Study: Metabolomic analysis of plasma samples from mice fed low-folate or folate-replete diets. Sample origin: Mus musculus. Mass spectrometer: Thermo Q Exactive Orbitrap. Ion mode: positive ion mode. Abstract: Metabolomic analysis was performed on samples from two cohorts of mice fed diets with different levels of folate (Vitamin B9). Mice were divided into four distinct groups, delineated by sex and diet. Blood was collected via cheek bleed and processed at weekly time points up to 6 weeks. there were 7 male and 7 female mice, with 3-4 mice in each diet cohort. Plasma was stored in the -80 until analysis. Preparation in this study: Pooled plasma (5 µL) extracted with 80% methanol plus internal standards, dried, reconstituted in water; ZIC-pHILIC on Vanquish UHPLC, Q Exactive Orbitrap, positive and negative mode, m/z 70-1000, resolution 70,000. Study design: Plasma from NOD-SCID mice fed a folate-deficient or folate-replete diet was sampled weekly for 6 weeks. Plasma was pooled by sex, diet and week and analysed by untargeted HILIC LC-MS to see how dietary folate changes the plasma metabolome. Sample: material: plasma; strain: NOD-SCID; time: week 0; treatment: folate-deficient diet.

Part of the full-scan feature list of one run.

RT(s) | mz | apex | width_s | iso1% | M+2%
359 | 136.063 | 1.4e5 | 5 | - | -
359 | 804.402 | 1.2e5 | 15 | - | -
359 | 154.086 | 1.2e5 | 9 | - | -
360 | 212.105 | 3.6e5 | 14 | - | -
360 | 102.091 | 3.4e5 | 23 | - | -
360 | 132.106 | 2.7e5 | 8 | - | -
360 | 842.401 | 2.5e5 | 9 | - | -
360 | 175.090 | 1.4e5 | 31 | - | -
361 | 124.089 | 1.3e5 | 12 | - | -
361 | 336.180 | 1.3e5 | 10 | - | -
361 | 92.602 | 1.1e5 | 7 | - | -
362 | 204.198 | 9.7e5 | 8 | - | -
362 | 873.784 | 4.6e5 | 12 | - | -
362 | 127.073 | 3.8e5 | 10 | - | -
362 | 123.964 | 3.4e5 | 21 | - | -
362 | 380.131 | 1.9e5 | 6 | - | -
363 | 119.016 | 3.5e5 | 9 | - | -
363 | 84.081 | 3.1e5 | 13 | - | -
363 | 326.087 | 2.6e5 | 8 | - | -
363 | 109.101 | 2.5e5 | 28 | - | -
363 | 269.124 | 2.1e5 | 20 | - | -
363 | 212.013 | 1.8e5 | 20 | - | -
363 | 160.097 | 1.7e5 | 16 | - | -
363 | 173.173 | 1.6e5 | 22 | - | -
365 | 193.155 | 1.1e6 | 12 | - | -
365 | 168.077 | 8.9e5 | 18 | - | -
365 | 874.453 | 6.3e5 | 8 | - | -
365 | 190.107 | 2.0e5 | 24 | - | -
365 | 837.613 | 2.0e5 | 25 | - | -
366 | 168.090 | 9.7e5 | 16 | - | -
366 | 179.005 | 6.9e5 | 15 | - | -
366 | 137.027 | 6.3e5 | 17 | - | -
366 | 156.077 | 4.3e5 | 26 | - | -
366 | 106.086 | 4.0e5 | 15 | - | -
366 | 86.099 | 3.0e5 | 7 | - | -
366 | 86.093 | 1.9e5 | 9 | - | -
366 | 84.508 | 1.8e5 | 21 | - | -
367 | 202.180 | 8.1e5 | 33 | - | -
367 | 118.077 | 6.4e5 | 15 | - | -
367 | 86.098 | 5.6e5 | 4 | - | -
367 | 137.088 | 3.4e5 | 19 | - | -
367 | 621.563 | 3.2e5 | 8 | - | -
367 | 158.081 | 2.4e5 | 11 | - | -
367 | 87.175 | 1.8e5 | 12 | - | -
367 | 86.117 | 1.7e5 | 19 | - | -
367 | 74.087 | 1.5e5 | 18 | - | -
368 | 118.079 | 8.1e5 | 21 | - | -
368 | 118.099 | 7.0e5 | 8 | - | -
368 | 321.202 | 6.8e5 | 12 | - | -
368 | 874.118 | 5.4e5 | 13 | - | -
368 | 159.028 | 5.2e5 | 19 | - | -
368 | 133.099 | 3.2e5 | 11 | - | -
368 | 142.086 | 2.4e5 | 19 | - | -
368 | 235.050 | 1.5e5 | 12 | - | -
369 | 388.219 | 6.3e5 | 11 | - | -
369 | 308.047 | 6.1e5 | 19 | - | -
369 | 74.096 | 1.8e5 | 13 | - | -
369 | 178.072 | 1.7e5 | 9 | - | -
371 | 747.270 | 1.0e6 | 15 | 34 | -
371 | 168.069 | 7.0e5 | 8 | - | -
371 | 221.034 | 4.5e5 | 9 | - | -
371 | 177.088 | 4.2e5 | 15 | - | -
371 | 199.181 | 3.4e5 | 25 | - | -
371 | 185.165 | 2.9e5 | 20 | - | -
371 | 125.000 | 2.7e5 | 62 | - | -
371 | 754.286 | 2.6e5 | 12 | - | -
371 | 800.614 | 2.4e5 | 54 | - | -
371 | 110.035 | 2.4e5 | 8 | - | -
371 | 395.043 | 1.8e5 | 6 | - | -
372 | 537.169 | 1.0e6 | 12 | 34 | -
372 | 400.182 | 5.1e5 | 13 | - | -
372 | 188.092 | 3.1e5 | 9 | - | -
372 | 132.062 | 3.0e5 | 15 | - | -
372 | 327.008 | 2.8e5 | 67 | - | -
372 | 80.049 | 2.7e5 | 20 | - | -
372 | 373.061 | 2.5e5 | 13 | - | -
372 | 136.022 | 2.4e5 | 14 | - | -
372 | 223.033 | 2.2e5 | 11 | - | -
372 | 86.075 | 1.9e5 | 9 | - | -
373 | 138.116 | 6.8e5 | 18 | - | -
373 | 733.254 | 6.3e5 | 12 | 55 | -
373 | 332.096 | 5.9e5 | 15 | - | -
373 | 502.157 | 5.7e5 | 19 | - | -
373 | 575.124 | 5.5e5 | 13 | - | -
373 | 119.035 | 4.2e5 | 20 | - | -
373 | 110.071 | 4.0e5 | 8 | - | -
373 | 215.102 | 3.6e5 | 18 | - | -
373 | 91.107 | 3.5e5 | 15 | - | -
373 | 313.051 | 2.9e5 | 8 | - | -
373 | 520.340 | 2.5e5 | 61 | - | -
373 | 128.071 | 2.0e5 | 33 | - | -
373 | 270.085 | 2.0e5 | 22 | - | -
373 | 396.168 | 1.9e5 | 25 | - | -
374 | 137.041 | 8.2e5 | 15 | - | -
374 | 186.087 | 7.2e5 | 15 | - | -
374 | 102.055 | 5.1e5 | 14 | - | -
374 | 137.003 | 4.2e5 | 16 | - | -
374 | 232.129 | 4.0e5 | 20 | - | -
374 | 288.191 | 3.1e5 | 18 | - | -
374 | 152.082 | 2.6e5 | 16 | - | -
374 | 309.967 | 2.4e5 | 15 | - | -
374 | 87.175 | 1.6e5 | 20 | - | -
375 | 114.091 | 9.3e5 | 365 | - | -
375 | 118.096 | 6.7e5 | 7 | - | -
375 | 370.354 | 2.5e5 | 30 | - | -
375 | 140.068 | 2.2e5 | 6 | - | -
375 | 215.139 | 2.0e5 | 8 | - | -
376 | 118.073 | 5.6e5 | 6 | - | -
376 | 139.050 | 3.1e5 | 23 | - | -
376 | 150.027 | 2.7e5 | 59 | - | -
376 | 180.077 | 1.6e5 | 13 | - | -
378 | 384.212 | 4.8e5 | 12 | - | -
378 | 309.042 | 2.8e5 | 21 | - | -
378 | 735.571 | 2.0e5 | 47 | - | -
378 | 89.729 | 1.5e5 | 32 | - | -
379 | 110.071 | 3.9e5 | 6 | - | -
379 | 84.508 | 1.5e5 | 25 | - | -
380 | 762.589 | 7.3e5 | 42 | - | -
380 | 145.985 | 4.7e5 | 135 | - | -
380 | 150.052 | 3.9e5 | 10 | - | -
380 | 193.134 | 2.8e5 | 5 | - | -
380 | 219.097 | 1.8e5 | 14 | - | -
380 | 92.008 | 1.7e5 | 16 | - | -
380 | 770.566 | 1.5e5 | 14 | - | -
380 | 92.045 | 1.5e5 | 21 | - | -
381 | 188.061 | 7.8e5 | 12 | - | -
381 | 253.007 | 3.1e5 | 21 | - | -
381 | 212.012 | 2.8e5 | 49 | - | -
381 | 877.766 | 2.6e5 | 13 | - | -
381 | 732.552 | 2.1e5 | 33 | - | -
381 | 272.150 | 1.8e5 | 16 | - | -
381 | 144.985 | 1.5e5 | 12 | - | -
382 | 150.065 | 4.6e5 | 13 | - | -
382 | 189.067 | 4.2e5 | 6 | - | -
382 | 188.058 | 3.6e5 | 7 | - | -
382 | 145.105 | 2.4e5 | 18 | - | -
382 | 174.124 | 2.4e5 | 14 | - | -
382 | 188.097 | 1.2e5 | 8 | - | -
382 | 87.063 | 1.1e5 | 36 | - | -
383 | 809.585 | 9.3e5 | 114 | - | -
383 | 268.137 | 7.1e5 | 18 | - | -
383 | 896.112 | 4.5e5 | 14 | 94 | -
383 | 205.107 | 4.1e5 | 9 | - | -
383 | 766.229 | 3.7e5 | 19 | - | -
383 | 157.072 | 3.6e5 | 12 | - | -
383 | 796.583 | 2.3e5 | 21 | - | -
383 | 111.059 | 2.2e5 | 11 | - | -
383 | 123.092 | 1.8e5 | 11 | - | -
383 | 904.589 | 1.7e5 | 46 | - | -
383 | 829.552 | 1.7e5 | 7 | - | -
383 | 158.076 | 1.4e5 | 10 | - | -
383 | 897.113 | 1.4e5 | 9 | - | -
383 | 156.123 | 1.3e5 | 10 | - | -
385 | 249.061 | 8.8e5 | 16 | - | -
385 | 87.399 | 4.8e5 | 93 | - | -
385 | 206.095 | 4.6e5 | 14 | - | -
385 | 107.065 | 4.3e5 | 13 | - | -
385 | 160.076 | 4.2e5 | 15 | - | -
385 | 773.586 | 3.3e5 | 68 | 42 | -
385 | 176.128 | 2.8e5 | 18 | - | -
385 | 211.980 | 2.5e5 | 19 | - | -
385 | 86.951 | 2.4e5 | 40 | - | -
386 | 243.053 | 1.1e6 | 16 | 16 | -
386 | 130.065 | 8.1e5 | 18 | - | -
386 | 140.044 | 6.4e5 | 15 | - | -
386 | 117.057 | 6.3e5 | 15 | - | -
386 | 142.065 | 6.3e5 | 13 | - | -
386 | 189.068 | 5.0e5 | 11 | - | -
386 | 115.054 | 4.9e5 | 15 | - | -
386 | 833.587 | 4.4e5 | 18 | - | -
386 | 745.218 | 3.5e5 | 15 | - | -
386 | 134.031 | 3.5e5 | 13 | - | -
386 | 87.026 | 3.3e5 | 13 | - | -
386 | 245.149 | 3.0e5 | 37 | - | -
386 | 74.023 | 2.9e5 | 15 | - | -
386 | 89.618 | 2.7e5 | 49 | - | -
386 | 155.075 | 2.4e5 | 14 | - | -
386 | 87.175 | 1.9e5 | 27 | - | -
386 | 259.020 | 1.7e5 | 9 | - | -
386 | 133.026 | 1.7e5 | 6 | - | -
386 | 208.154 | 1.6e5 | 32 | - | -
386 | 705.581 | 1.6e5 | 56 | - | -
386 | 90.065 | 1.4e5 | 16 | - | -
386 | 416.027 | 1.3e5 | 16 | - | -
386 | 213.113 | 1.2e5 | 33 | - | -
386 | 199.169 | 1.0e5 | 10 | - | -
387 | 84.396 | 4.8e5 | 91 | - | -
387 | 416.184 | 4.7e5 | 16 | - | -
387 | 771.240 | 3.8e5 | 14 | 33 | -
387 | 151.058 | 3.8e5 | 10 | - | -
387 | 87.510 | 2.4e5 | 30 | - | -
387 | 895.778 | 2.2e5 | 22 | - | -
387 | 814.686 | 2.1e5 | 26 | - | -
387 | 217.994 | 1.4e5 | 11 | - | -
387 | 856.580 | 1.3e5 | 9 | - | -
387 | 157.097 | 1.1e5 | 16 | - | -
387 | 240.142 | 1.0e5 | 11 | - | -
388 | 188.078 | 7.9e5 | 18 | - | -
388 | 205.087 | 5.7e5 | 18 | - | -
388 | 188.138 | 5.0e5 | 18 | - | -
388 | 188.082 | 4.0e5 | 14 | - | -
388 | 420.318 | 3.9e5 | 325 | - | -
388 | 205.174 | 2.3e5 | 16 | - | -
388 | 820.583 | 1.6e5 | 65 | - | -
388 | 587.308 | 1.4e5 | 6 | - | -
388 | 91.040 | 1.1e5 | 9 | - | -
389 | 84.285 | 1.1e6 | 126 | - | -
389 | 765.226 | 5.7e5 | 21 | - | -
389 | 756.551 | 5.3e5 | 78 | - | -
389 | 186.124 | 3.0e5 | 107 | - | -
389 | 701.222 | 2.6e5 | 11 | 114 | -
389 | 81.045 | 2.0e5 | 19 | - | -
389 | 811.666 | 1.9e5 | 43 | - | -
389 | 108.060 | 1.9e5 | 14 | - | -
389 | 84.508 | 1.8e5 | 29 | - | -
389 | 146.081 | 1.8e5 | 28 | - | -
389 | 192.131 | 1.7e5 | 55 | - | -
389 | 422.184 | 1.7e5 | 19 | - | -
389 | 91.054 | 1.0e5 | 8 | - | -
390 | 155.045 | 7.3e5 | 22 | - | -
390 | 410.105 | 5.7e5 | 18 | - | -
390 | 145.084 | 3.5e5 | 18 | - | -
390 | 133.084 | 3.1e5 | 14 | - | -
390 | 877.936 | 2.4e5 | 16 | - | -
390 | 432.087 | 2.2e5 | 20 | - | -
390 | 144.044 | 2.2e5 | 13 | - | -
390 | 837.613 | 2.0e5 | 35 | - | -
390 | 805.554 | 2.0e5 | 25 | - | -
390 | 166.053 | 1.8e5 | 12 | - | -
390 | 757.397 | 1.7e5 | 31 | - | -
390 | 140.082 | 1.4e5 | 26 | - | -
390 | 237.196 | 1.4e5 | 18 | - | -
390 | 226.107 | 1.3e5 | 25 | - | -
390 | 109.076 | 1.2e5 | 9 | - | -
392 | 138.011 | 2.6e5 | 12 | - | -
392 | 283.074 | 2.0e5 | 12 | - | -
392 | 763.593 | 2.0e5 | 38 | - | -
392 | 150.077 | 1.7e5 | 22 | - | -
392 | 129.105 | 1.4e5 | 25 | - | -
392 | 171.138 | 1.3e5 | 22 | - | -
392 | 792.588 | 1.2e5 | 19 | - | -
392 | 277.199 | 1.1e5 | 7 | - | -
393 | 267.109 | 2.0e5 | 16 | - | -
393 | 90.066 | 1.5e5 | 14 | - | -
393 | 379.203 | 1.4e5 | 14 | - | -
393 | 250.064 | 1.2e5 | 8 | - | -
393 | 251.139 | 1.2e5 | 15 | - | -
394 | 212.106 | 6.9e5 | 42 | - | -
394 | 212.176 | 3.2e5 | 40 | - | -
394 | 312.111 | 3.2e5 | 19 | - | -
394 | 139.052 | 2.7e5 | 8 | - | -
394 | 100.050 | 2.5e5 | 9 | - | -
394 | 621.062 | 2.0e5 | 11 | - | -
394 | 218.175 | 1.9e5 | 13 | - | -
394 | 74.060 | 1.8e5 | 39 | - | -
394 | 318.124 | 1.6e5 | 13 | - | -
394 | 380.173 | 1.5e5 | 8 | - | -
394 | 195.123 | 9.5e4 | 8 | - | -
395 | 112.087 | 9.0e5 | 332 | - | -
395 | 212.084 | 6.9e5 | 45 | - | -
395 | 194.085 | 5.7e5 | 102 | - | -
395 | 212.104 | 4.5e5 | 36 | - | -
395 | 203.139 | 3.7e5 | 13 | - | -
395 | 452.155 | 3.0e5 | 17 | - | -
395 | 350.101 | 2.9e5 | 25 | - | -
395 | 822.271 | 2.2e5 | 18 | - | -
395 | 236.916 | 1.9e5 | 34 | - | -
395 | 163.133 | 1.6e5 | 47 | - | -
395 | 262.128 | 1.5e5 | 9 | - | -
395 | 303.112 | 1.3e5 | 11 | - | -
395 | 453.143 | 1.1e5 | 15 | - | -
396 | 297.144 | 3.8e5 | 60 | - | -
396 | 257.149 | 3.0e5 | 41 | - | -
396 | 138.013 | 1.8e5 | 9 | - | -
396 | 842.736 | 1.6e5 | 17 | - | -
396 | 194.886 | 1.5e5 | 34 | - | -
396 | 829.553 | 1.4e5 | 24 | - | -
396 | 447.346 | 1.2e5 | 7 | - | -
396 | 163.075 | 1.1e5 | 22 | - | -
396 | 158.081 | 1.1e5 | 38 | - | -
396 | 343.161 | 1.0e5 | 12 | - | -
396 | 434.334 | 9.2e4 | 32 | - | -
397 | 121.966 | 5.4e5 | 161 | - | -
397 | 212.897 | 1.7e5 | 53 | - | -
397 | 394.189 | 1.0e5 | 9 | - | -
399 | 199.064 | 4.5e5 | 14 | - | -
399 | 835.074 | 4.1e5 | 12 | 68 | -
399 | 174.112 | 3.8e5 | 18 | - | -
399 | 155.107 | 3.7e5 | 44 | - | -
399 | 123.964 | 3.2e5 | 62 | - | -
399 | 162.076 | 3.1e5 | 19 | - | -
399 | 165.088 | 9.8e4 | 20 | - | -
400 | 519.115 | 8.7e5 | 21 | 33 | -
400 | 204.087 | 5.7e5 | 19 | - | -
400 | 186.160 | 1.8e5 | 80 | - | -
400 | 149.060 | 1.5e5 | 42 | - | -
400 | 413.778 | 1.3e5 | 12 | - | -
401 | 196.072 | 1.1e6 | 14 | - | -
401 | 211.069 | 1.0e6 | 15 | - | -
401 | 172.060 | 1.0e6 | 15 | - | -
401 | 130.061 | 7.6e5 | 12 | - | -
401 | 237.911 | 5.1e5 | 46 | - | -
401 | 322.847 | 4.6e5 | 38 | - | -
401 | 126.055 | 4.1e5 | 15 | - | -
401 | 423.182 | 3.4e5 | 35 | - | -
401 | 84.044 | 3.3e5 | 32 | - | -
401 | 171.076 | 3.2e5 | 18 | - | -
401 | 105.954 | 3.1e5 | 104 | - | -
401 | 878.102 | 2.9e5 | 26 | - | -
401 | 212.081 | 2.5e5 | 23 | - | -
401 | 147.076 | 2.3e5 | 21 | - | -
401 | 118.089 | 2.0e5 | 12 | - | -
401 | 125.107 | 1.9e5 | 66 | - | -
401 | 109.101 | 1.9e5 | 85 | - | -
401 | 190.107 | 1.5e5 | 42 | - | -
401 | 836.544 | 1.4e5 | 29 | - | -
401 | 190.050 | 1.3e5 | 39 | - | -
401 | 102.091 | 1.2e5 | 8 | - | -
401 | 190.097 | 1.1e5 | 12 | - | -
401 | 512.173 | 1.0e5 | 8 | - | -
401 | 801.617 | 9.2e4 | 6 | - | -
402 | 129.066 | 3.1e5 | 22 | - | -
402 | 222.097 | 2.5e5 | 15 | - | -
402 | 384.221 | 1.6e5 | 57 | - | -
402 | 535.090 | 1.6e5 | 26 | - | -
402 | 282.049 | 1.4e5 | 13 | - | -
402 | 312.120 | 1.1e5 | 11 | - | -
402 | 154.086 | 1.0e5 | 14 | - | -
403 | 455.180 | 8.4e5 | 14 | 21 | -
403 | 266.075 | 8.1e5 | 14 | - | -
403 | 322.187 | 6.1e5 | 21 | 19 | -
403 | 143.082 | 3.5e5 | 14 | - | -
403 | 186.076 | 3.4e5 | 14 | - | -
403 | 367.143 | 2.2e5 | 12 | - | -
403 | 123.092 | 1.2e5 | 11 | - | -
403 | 359.145 | 1.2e5 | 11 | - | -
405 | 103.955 | 6.3e5 | 163 | - | -
405 | 144.066 | 4.7e5 | 20 | - | -
405 | 365.207 | 3.4e5 | 102 | - | -
405 | 326.844 | 2.8e5 | 39 | - | -
405 | 318.191 | 2.4e5 | 13 | - | -
405 | 186.113 | 2.3e5 | 17 | - | -
405 | 200.103 | 1.2e5 | 15 | - | -
405 | 769.908 | 1.1e5 | 8 | - | -
405 | 227.043 | 1.1e5 | 11 | - | -
405 | 237.087 | 1.0e5 | 11 | - | -
406 | 324.845 | 5.4e5 | 40 | - | -
406 | 276.195 | 4.2e5 | 62 | - | -
406 | 182.067 | 1.8e5 | 11 | - | -
406 | 307.140 | 1.6e5 | 14 | - | -
406 | 140.107 | 1.3e5 | 7 | - | -
406 | 316.169 | 1.2e5 | 9 | - | -
406 | 80.049 | 1.2e5 | 17 | - | -
407 | 113.107 | 1.1e6 | 16 | - | -
407 | 244.079 | 4.3e5 | 28 | - | -
407 | 150.112 | 2.4e5 | 12 | - | -
407 | 161.092 | 2.0e5 | 19 | - | -
407 | 210.899 | 1.8e5 | 38 | - | -
407 | 245.161 | 1.5e5 | 17 | - | -
407 | 201.123 | 1.2e5 | 9 | - | -
407 | 656.168 | 1.1e5 | 19 | - | -
407 | 774.595 | 1.0e5 | 13 | - | -
407 | 175.108 | 1.0e5 | 6 | - | -
408 | 166.107 | 7.0e5 | 12 | - | -
408 | 119.016 | 4.6e5 | 13 | - | -
408 | 139.043 | 3.1e5 | 11 | - | -
408 | 290.269 | 1.7e5 | 85 | - | -
408 | 658.205 | 1.6e5 | 46 | - | -
408 | 283.138 | 1.3e5 | 11 | - | -
408 | 90.066 | 1.1e5 | 6 | - | -
408 | 231.134 | 1.1e5 | 19 | - | -
408 | 136.062 | 1.0e5 | 22 | - | -
409 | 139.044 | 1.0e6 | 7 | - | -
409 | 162.112 | 5.7e5 | 31 | - | -
409 | 769.408 | 5.0e5 | 18 | - | -
409 | 134.081 | 3.6e5 | 15 | - | -
409 | 139.041 | 3.4e5 | 7 | - | -
409 | 400.244 | 3.1e5 | 52 | - | -
409 | 871.418 | 2.7e5 | 34 | - | -
409 | 140.118 | 2.6e5 | 56 | - | -
409 | 224.113 | 2.2e5 | 27 | - | -
409 | 192.888 | 1.7e5 | 45 | - | -
409 | 154.044 | 1.5e5 | 25 | - | -
409 | 157.097 | 1.4e5 | 21 | - | -
409 | 81.045 | 1.0e5 | 19 | - | -
409 | 89.729 | 9.2e4 | 16 | - | -
410 | 315.166 | 8.0e5 | 16 | - | -
410 | 134.060 | 3.1e5 | 15 | - | -
410 | 330.931 | 2.3e5 | 14 | - | -
410 | 878.269 | 2.3e5 | 22 | - | -
410 | 178.123 | 1.8e5 | 22 | - | -
410 | 87.175 | 1.2e5 | 7 | - | -
410 | 371.315 | 1.0e5 | 11 | - | -
412 | 114.055 | 6.4e5 | 15 | - | -
412 | 769.658 | 2.3e5 | 21 | - | -
412 | 830.565 | 1.8e5 | 37 | - | -
412 | 340.186 | 1.6e5 | 14 | - | -
412 | 113.071 | 1.5e5 | 40 | - | -
412 | 227.064 | 1.5e5 | 12 | - | -
412 | 217.068 | 1.5e5 | 16 | - | -
